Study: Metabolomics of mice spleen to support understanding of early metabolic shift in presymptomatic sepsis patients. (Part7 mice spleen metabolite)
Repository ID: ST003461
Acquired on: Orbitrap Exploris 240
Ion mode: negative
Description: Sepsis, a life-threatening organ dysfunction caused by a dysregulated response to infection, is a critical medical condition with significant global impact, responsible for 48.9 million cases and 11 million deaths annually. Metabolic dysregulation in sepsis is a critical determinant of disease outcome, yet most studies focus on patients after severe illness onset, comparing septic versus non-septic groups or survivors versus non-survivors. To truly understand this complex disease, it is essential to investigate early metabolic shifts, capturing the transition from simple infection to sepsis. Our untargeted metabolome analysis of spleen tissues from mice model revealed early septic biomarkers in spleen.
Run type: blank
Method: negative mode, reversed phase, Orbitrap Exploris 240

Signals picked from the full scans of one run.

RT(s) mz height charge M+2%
60 233.931 1.5e5 - -
60 178.949 1.0e5 - -
61 207.931 9.5e5 - -
62 180.973 4.1e5 - -
63 170.833 1.1e5 - -
66 116.929 3.3e5 - -
67 197.808 2.8e7 1 45
67 195.811 2.3e7 1 -
67 207.837 5.8e6 - -
67 205.840 5.6e6 - -
67 201.802 2.7e6 - -
67 161.850 2.4e6 1 104
67 209.834 2.0e6 - -
67 160.842 1.6e6 1 97
67 193.816 1.4e6 - -
67 202.079 9.7e5 1 -
67 165.844 8.0e5 - -
67 218.817 7.5e5 - -
67 220.814 7.2e5 - -
67 164.836 5.7e5 - -
67 203.844 3.6e5 - -
67 177.845 3.4e5 - -
67 179.842 2.9e5 - -
67 222.811 2.8e5 - -
67 211.831 2.0e5 - -
67 159.855 1.8e5 - -
67 273.827 1.3e5 - -
67 208.837 1.3e5 - -
67 181.839 1.3e5 - -
67 158.847 1.1e5 - -
67 275.824 1.1e5 - -
67 167.841 1.0e5 - -
68 125.873 3.0e6 1 61
68 255.822 8.0e5 - -
68 257.819 7.5e5 - -
68 221.842 4.9e5 - -
68 259.816 2.8e5 - -
68 206.840 1.1e5 - -
69 219.845 7.6e5 - -
69 187.873 3.8e5 - -
69 219.863 3.1e5 - -
69 129.867 3.0e5 - -
69 189.871 2.8e5 - -
69 143.884 1.7e5 - -
69 123.878 1.7e5 - -
69 265.851 1.5e5 - -
69 228.846 1.3e5 - -
69 178.815 1.3e5 - -
69 251.787 1.1e5 - -
69 267.848 1.0e5 - -
69 215.868 2.9e6 1 68
69 213.873 1.6e5 - -
69 145.881 1.3e5 - -
71 122.894 1.4e5 - -
72 252.916 3.1e5 - -
72 242.887 2.9e5 - -
72 187.861 1.2e5 - -
72 232.859 1.1e5 - -
72 244.884 9.7e4 - -
72 102.949 3.0e5 - -
73 151.077 2.6e5 - -
74 68.996 3.6e5 - -
74 185.875 1.8e5 1 -
74 176.979 1.0e5 - -
74 195.903 9.8e4 - -
74 145.931 1.7e6 - -
77 129.936 2.3e5 - -
80 68.996 3.0e5 - -
81 100.934 1.8e5 - -
82 215.905 1.6e5 - -
82 179.928 1.0e5 - -
83 178.978 1.4e6 1 15
83 206.973 1.1e6 - -
83 132.868 9.1e5 - -
83 112.986 8.0e5 - -
83 134.865 7.8e5 - -
83 215.160 4.5e5 1 -
83 68.996 4.4e5 - -
83 155.874 4.3e5 - -
83 102.949 3.3e5 1 -
83 136.863 2.6e5 - -
83 136.910 2.2e5 - -
83 152.120 2.0e5 - -
83 126.881 1.9e5 - -
83 134.988 1.3e5 - -
83 172.868 1.2e5 - -
83 344.866 1.1e5 1 39
83 98.907 9.6e4 - -
84 157.872 2.8e5 - -
84 160.842 2.4e5 - -
84 162.839 2.3e5 - -
84 170.871 1.6e5 - -
84 128.878 1.2e5 - -
84 256.955 1.1e5 - -
92 123.902 1.9e5 - -
92 125.873 1.7e6 1 -
92 207.931 9.8e5 1 -
92 197.902 6.2e5 - -
92 100.934 3.2e5 - -
92 163.941 2.7e5 - -
